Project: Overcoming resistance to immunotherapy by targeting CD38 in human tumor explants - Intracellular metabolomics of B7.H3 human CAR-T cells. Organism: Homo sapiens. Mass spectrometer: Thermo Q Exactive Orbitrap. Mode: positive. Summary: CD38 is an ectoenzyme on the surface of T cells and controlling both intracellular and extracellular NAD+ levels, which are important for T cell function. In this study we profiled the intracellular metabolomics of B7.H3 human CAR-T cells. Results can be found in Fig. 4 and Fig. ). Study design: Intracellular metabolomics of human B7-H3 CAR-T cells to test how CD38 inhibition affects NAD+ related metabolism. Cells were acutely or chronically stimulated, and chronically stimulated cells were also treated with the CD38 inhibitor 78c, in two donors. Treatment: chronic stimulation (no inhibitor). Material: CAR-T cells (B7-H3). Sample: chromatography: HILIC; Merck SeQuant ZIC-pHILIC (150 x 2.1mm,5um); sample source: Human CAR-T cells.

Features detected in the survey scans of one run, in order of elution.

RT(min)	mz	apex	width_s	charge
5.16	158.081	3.1e5	31	-
5.16	228.124	2.6e5	63	-
5.18	276.144	5.8e5	36	-
5.18	148.055	4.5e5	36	-
5.18	105.074	3.6e5	47	-
5.18	120.102	3.6e5	12	-
5.18	386.192	2.5e5	49	-
5.20	123.081	1.5e6	17	-
5.20	123.055	1.0e6	26	-
5.20	226.069	5.7e5	14	-
5.20	148.066	3.7e5	15	-
5.20	138.049	3.4e5	17	-
5.20	98.097	2.8e5	14	-
5.20	325.081	2.3e5	37	-
5.20	218.212	2.2e5	29	-
5.20	331.131	2.1e5	10	-
5.22	150.065	5.6e5	27	-
5.22	159.028	5.4e5	14	-
5.22	248.094	4.9e5	15	-
5.22	166.050	3.6e5	24	-
5.22	314.088	3.4e5	10	-
5.22	262.165	2.7e5	19	-
5.22	149.058	2.5e5	65	-
5.24	189.087	9.2e5	72	-
5.24	103.039	3.4e5	46	-
5.24	158.112	2.6e5	12	-
5.26	84.045	4.3e5	24	-
5.26	168.085	2.8e5	15	-
5.26	156.139	2.6e5	77	-
5.26	198.186	2.5e5	37	-
5.26	308.619	2.4e5	50	-
5.26	185.103	2.3e5	8	-
5.26	217.109	2.2e5	14	-
5.26	247.202	2.0e5	36	-
5.26	331.114	2.0e5	58	-
5.28	185.056	1.1e6	17	-
5.28	285.072	4.3e5	35	-
5.28	100.076	4.0e5	37	-
5.28	186.089	3.1e5	23	-
5.28	160.122	2.3e5	15	-
5.28	438.084	2.1e5	22	-
5.30	252.034	1.9e6	58	-
5.30	247.092	1.6e6	20	-
5.30	124.039	8.5e5	16	-
5.30	138.055	8.4e5	27	-
5.30	178.098	6.6e5	28	-
5.30	224.053	6.4e5	14	-
5.30	160.061	5.6e5	22	-
5.30	109.076	5.0e5	28	-
5.30	184.061	4.5e5	36	-
5.30	303.099	3.9e5	38	-
5.30	244.082	3.8e5	37	-
5.30	142.074	2.3e5	22	-
5.32	89.071	7.6e5	23	-
5.32	273.126	6.4e5	10	-
5.32	282.118	6.0e5	28	-
5.32	228.134	3.4e5	16	-
5.32	183.088	2.2e5	6	-
5.34	173.100	9.5e5	8	-
5.34	308.118	6.2e5	44	-
5.34	456.155	3.9e5	26	-
5.34	199.089	2.7e5	15	-
5.36	294.155	1.2e6	42	-
5.36	290.087	9.3e5	84	-
5.36	85.076	8.3e5	5	-
5.36	321.082	7.1e5	22	-
5.36	302.135	6.2e5	20	-
5.36	251.038	5.6e5	56	-
5.36	335.071	5.0e5	28	-
5.36	323.087	2.6e5	29	-
5.36	266.104	2.1e5	8	-
5.38	176.092	1.0e6	41	-
5.38	108.068	6.1e5	12	-
5.38	459.160	3.3e5	59	-
5.38	272.075	3.2e5	16	-
5.38	320.098	2.2e5	19	-
5.40	174.089	1.0e6	16	-
5.40	234.097	9.9e5	43	-
5.40	437.081	8.6e5	42	-
5.40	329.115	5.8e5	10	1
5.40	148.056	3.6e5	13	-
5.40	408.057	2.3e5	10	-
5.40	265.104	2.2e5	24	-
5.42	304.083	1.1e6	14	-
5.42	251.070	5.9e5	13	-
5.42	420.150	4.7e5	17	-
5.42	148.067	3.7e5	37	-
5.42	253.080	3.6e5	24	-
5.44	322.094	7.5e5	10	-
5.44	343.114	3.1e5	34	-
5.44	326.065	2.4e5	9	-
5.44	426.068	2.2e5	7	-
5.47	129.105	6.8e5	5	-
5.47	87.044	2.5e5	17	-
5.47	132.107	2.1e5	12	-
5.49	427.168	9.6e5	20	-
5.49	173.129	4.0e5	47	-
5.49	209.092	2.5e5	26	-
5.49	196.120	2.1e5	9	-
5.51	180.146	7.3e5	17	-
5.51	229.120	2.0e5	34	-
5.53	86.060	1.2e6	36	-
5.53	377.251	4.8e5	17	-
5.55	139.114	5.2e5	16	-
5.55	129.105	4.9e5	14	-
5.55	91.107	4.8e5	19	-
5.55	240.098	3.7e5	42	-
5.55	139.112	3.2e5	15	-
5.55	337.114	2.8e5	73	-
5.55	311.119	2.6e5	15	-
5.55	354.103	2.6e5	64	-
5.55	336.093	2.4e5	15	-
5.55	251.135	2.3e5	13	-
5.55	254.175	2.0e5	70	-
5.57	85.076	1.4e6	5	-
5.57	281.134	7.9e5	44	-
5.57	103.087	7.5e5	6	-
5.57	139.127	2.7e5	9	-
5.57	222.098	2.6e5	44	-
5.57	192.125	2.4e5	29	-
5.59	159.077	6.0e5	17	-
5.59	139.125	5.4e5	16	-
5.59	141.123	3.5e5	17	-
5.59	198.113	2.9e5	200	-
5.61	212.103	5.1e5	21	-
5.61	212.199	4.4e5	16	-
5.61	225.123	2.2e5	32	-
5.61	205.182	2.1e5	12	-
5.61	304.093	2.0e5	43	-
5.63	153.066	1.9e6	20	1
5.63	97.076	1.6e6	13	-
5.63	126.066	1.3e6	78	-
5.63	170.093	1.3e6	20	-
5.63	155.093	9.3e5	5	-
5.63	184.108	9.2e5	40	-
5.63	196.108	9.0e5	40	-
5.63	156.077	8.9e5	14	-
5.63	102.066	8.3e5	6	-
5.63	117.066	8.3e5	5	-
5.63	168.069	8.3e5	37	-
5.63	175.098	6.7e5	28	-
5.63	116.082	5.5e5	6	-
5.63	194.093	5.5e5	22	-
5.63	130.098	4.5e5	13	-
5.63	328.103	4.0e5	28	-
5.63	158.093	3.7e5	9	-
5.63	113.082	3.2e5	16	-
5.63	183.088	2.9e5	14	-
5.63	153.114	2.6e5	24	-
5.63	233.114	2.6e5	13	-
5.63	222.135	2.6e5	27	-
5.63	113.090	2.5e5	29	-
5.63	219.124	2.3e5	41	-
5.63	156.113	2.2e5	38	-
5.63	186.124	2.2e5	20	-
5.63	100.039	2.2e5	41	-
5.63	152.093	2.0e5	24	-
5.63	257.114	2.0e5	30	-
5.65	171.077	1.5e6	27	-
5.65	190.051	3.4e5	65	-
5.65	147.077	2.9e5	27	-
5.65	200.165	2.8e5	122	-
5.65	162.103	2.6e5	27	-
5.65	207.182	2.4e5	12	-
5.65	328.114	2.2e5	52	-
5.69	227.087	7.9e5	14	-
5.69	148.054	3.3e5	15	-
5.71	212.103	5.5e5	13	-
5.71	315.119	4.2e5	52	-
5.71	115.123	4.1e5	83	-
5.71	307.114	3.4e5	19	-
5.71	329.048	2.3e5	34	-
5.73	123.040	4.2e5	87	-
5.73	164.056	2.9e5	13	-
5.75	285.108	8.3e5	22	-
5.75	338.146	3.3e5	36	-
5.75	212.165	2.3e5	134	-
5.75	239.103	2.0e5	33	-
5.76	163.072	1.5e6	15	-
5.76	275.124	6.9e5	22	-
5.76	190.098	5.6e5	24	-
5.76	145.061	3.7e5	26	-
5.76	85.029	2.1e5	49	-
5.80	261.121	4.6e5	83	-
5.80	129.104	3.3e5	7	-
5.80	286.140	3.2e5	22	-
5.80	324.093	3.1e5	38	-
5.80	252.098	2.7e5	31	-
5.80	164.067	2.3e5	55	-
5.80	259.130	2.1e5	12	-
5.82	172.072	2.1e5	18	-
5.84	217.119	1.7e6	15	1
5.84	144.102	1.6e6	27	1
5.84	112.051	1.1e6	14	-
5.84	190.071	3.7e5	28	-
5.84	162.113	3.4e5	22	-
5.86	158.045	1.1e6	16	-
5.86	239.066	4.5e5	59	-
5.86	185.045	3.2e5	25	-
5.86	300.119	2.1e5	28	-
